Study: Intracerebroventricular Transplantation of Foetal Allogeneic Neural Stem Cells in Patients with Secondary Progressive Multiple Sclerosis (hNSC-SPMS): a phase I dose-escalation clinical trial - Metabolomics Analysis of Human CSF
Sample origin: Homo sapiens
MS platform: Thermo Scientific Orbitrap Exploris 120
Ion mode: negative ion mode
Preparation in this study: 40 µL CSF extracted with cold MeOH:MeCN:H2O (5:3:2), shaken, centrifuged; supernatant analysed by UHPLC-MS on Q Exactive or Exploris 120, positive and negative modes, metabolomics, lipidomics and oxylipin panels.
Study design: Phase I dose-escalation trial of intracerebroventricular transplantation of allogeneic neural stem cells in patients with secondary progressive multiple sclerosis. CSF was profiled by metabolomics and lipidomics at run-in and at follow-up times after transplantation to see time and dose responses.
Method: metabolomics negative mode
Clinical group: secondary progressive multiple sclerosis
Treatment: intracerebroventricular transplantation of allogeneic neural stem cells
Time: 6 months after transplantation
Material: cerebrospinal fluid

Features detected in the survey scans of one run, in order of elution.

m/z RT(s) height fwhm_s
375.0787 125 3.2e5 1
377.2903 125 3.1e5 3
366.2685 125 2.6e5 5
377.2995 125 2.4e5 5
155.1078 125 1.7e5 3
352.2016 125 1.3e5 2
391.2892 125 1.3e5 5
302.0053 125 1.1e5 1
155.8742 125 1.1e5 5
359.2624 125 1.1e5 7
469.2923 125 1.1e5 7
503.1627 125 1.0e5 3
451.0227 125 9.1e4 1
445.1384 125 8.8e4 7
158.9391 125 8.7e4 6
701.5944 125 7.7e4 2
503.1082 125 7.3e4 6
367.1678 125 7.0e4 6
327.2178 125 6.7e4 2
306.2013 126 6.4e5 6
367.2618 126 5.0e5 2
917.4792 126 3.2e5 1
156.9123 126 3.2e5 5
525.2012 126 1.8e5 3
205.0870 126 1.7e5 2
408.2686 126 1.6e5 4
743.1394 126 1.6e5 5
118.9269 126 1.5e5 6
419.2834 126 1.4e5 2
409.2624 126 1.3e5 1
68.9958 126 1.3e5 4
161.9136 126 1.1e5 3
729.1419 126 1.0e5 4
895.1545 126 8.8e4 3
549.2900 126 8.6e4 4
173.8290 126 7.8e4 2
832.6071 126 7.5e4 1
497.1676 126 7.3e4 2
251.1654 126 7.0e4 2
96.0203 126 6.5e4 3
617.4826 126 6.5e4 1
366.2220 126 9.9e5 7
283.2643 126 6.9e5 11
470.2611 126 6.3e5 4
417.3406 126 5.4e5 4
421.1483 126 4.8e5 5
519.3907 126 4.7e5 4
411.1697 126 4.4e5 6
352.2066 126 4.2e5 1
392.3094 126 3.7e5 4
534.4094 126 3.6e5 4
306.1967 126 3.4e5 5
343.1709 126 3.4e5 5
444.2454 126 2.9e5 4
357.2283 126 2.8e5 2
473.4031 126 2.8e5 3
179.0713 126 2.4e5 1
92.9280 126 2.2e5 6
597.0988 126 2.2e5 2
253.2173 126 2.1e5 2
357.2467 126 1.5e5 5
449.3120 126 1.4e5 2
403.3247 126 1.2e5 2
445.0847 126 1.2e5 3
417.2679 126 1.1e5 6
147.9589 126 1.1e5 78
674.0978 126 1.1e5 2
403.3064 126 9.7e4 3
803.1967 126 9.5e4 2
894.1563 126 9.5e4 3
761.5811 126 9.2e4 4
404.2920 126 8.3e4 6
918.9839 126 8.1e4 3
511.3589 126 8.0e4 3
405.2676 126 7.7e4 7
804.6122 126 7.4e4 6
441.2630 126 6.6e4 4
805.1953 126 6.6e4 4
157.1234 126 5.9e5 1
367.0293 126 5.0e5 1
383.1748 126 4.5e5 6
445.2390 126 4.5e5 5
117.9287 126 4.2e5 12
189.0921 126 4.1e5 2
367.2153 126 4.1e5 6
449.2945 126 2.2e5 2
177.0921 126 2.1e5 3
533.3521 126 1.3e5 2
392.3173 126 1.3e5 4
431.0329 126 7.7e4 1
371.0939 126 7.2e4 2
459.1369 126 6.8e4 2
226.8013 126 6.2e4 9
93.0190 127 1.2e6 2
301.0059 127 9.5e5 1
78.9189 127 8.2e5 2
383.1570 127 7.7e5 2
169.8338 127 5.5e5 7
276.0358 127 1.1e6 2
286.0647 127 1.1e6 2
206.9970 127 1.1e6 2
379.2161 127 1.0e6 2
150.0092 127 9.1e5 2
311.1173 127 7.8e5 2
454.2732 127 7.2e5 2
545.2645 128 9.1e5 2
126.9646 128 8.0e5 16
359.0474 128 1.3e6 1
361.0632 128 1.1e6 2
167.8367 128 4.7e5 4
180.9568 128 3.2e5 3
846.6228 128 4.0e5 4
136.8628 128 3.0e5 1
247.8429 128 2.3e5 2
403.3248 128 1.8e5 1
263.0597 129 1.1e6 1
674.0974 129 3.0e5 4
408.2690 129 3.0e5 1
598.0993 129 2.8e5 4
129.0557 129 2.4e5 4
419.2834 129 2.3e5 5
357.1227 129 2.3e5 5
201.9062 129 1.9e5 2
160.9355 129 1.8e5 7
821.1162 129 1.4e5 1
447.0640 129 1.2e6 3
443.1958 129 4.5e5 7
366.2220 129 1.2e6 3
136.8631 129 4.5e5 2
465.3073 129 4.1e5 8
203.1077 129 3.6e5 1
313.2021 129 2.4e5 2
412.9981 129 2.4e5 1
241.2173 129 2.1e5 7
392.3168 129 1.9e5 4
347.0938 129 1.2e5 2
371.2439 129 1.3e6 1
169.1234 129 1.2e6 2
411.0012 129 3.7e5 2
391.2888 129 2.6e5 7
685.1518 129 2.3e5 4
125.8999 129 2.0e5 4
528.0701 129 1.5e5 2
343.2677 129 1.4e5 1
467.2324 130 4.2e5 2
743.1393 130 3.1e5 6
358.0131 130 2.5e5 3
101.0244 130 2.1e5 7
94.9251 130 1.5e5 6
367.1678 130 1.4e5 2
596.1018 130 1.1e6 4
277.0334 130 8.8e5 1
597.0988 130 7.2e5 4
461.1161 130 6.8e5 8
168.0197 130 4.2e5 1
455.2141 130 2.5e5 1
501.0513 130 2.3e5 3
276.0358 130 2.3e5 1
797.1264 130 1.9e5 3
507.1217 130 1.7e5 5
149.0608 130 1.6e5 6
535.4026 130 1.3e5 3
115.0401 130 1.2e5 7
112.9856 130 1.0e6 3
207.1391 130 5.1e5 1
521.1371 130 4.8e5 3
745.1180 130 3.5e5 4
281.2486 130 2.7e5 3
747.1168 130 1.9e5 3
686.1527 130 1.4e5 4
562.9971 131 7.3e5 1
256.2363 131 2.8e5 7
422.1499 131 2.3e5 3
171.1027 131 1.8e5 5
135.0430 131 9.5e4 6
463.3283 131 7.3e5 1
253.0753 131 6.9e5 1
411.1697 131 5.8e5 8
443.1414 131 5.1e5 6
469.2927 131 2.8e5 5
479.1180 131 2.5e5 5
225.1108 131 2.1e5 1
745.1380 131 1.8e5 6
611.3294 131 1.4e5 5
452.0724 131 1.1e6 1
446.1705 131 1.0e6 6
375.0598 131 9.5e5 1
239.1263 131 6.6e5 1
366.1634 131 4.7e5 5
429.1799 131 4.2e5 4
379.0505 131 3.2e5 1
565.3962 131 3.2e5 1
316.0571 131 3.1e5 2
381.1953 131 2.8e5 3
503.0695 131 2.7e5 1
746.1191 131 2.6e5 3
454.0692 131 2.1e5 2
168.0235 131 2.0e5 1
317.0547 131 2.0e5 1
521.2197 131 1.8e5 6
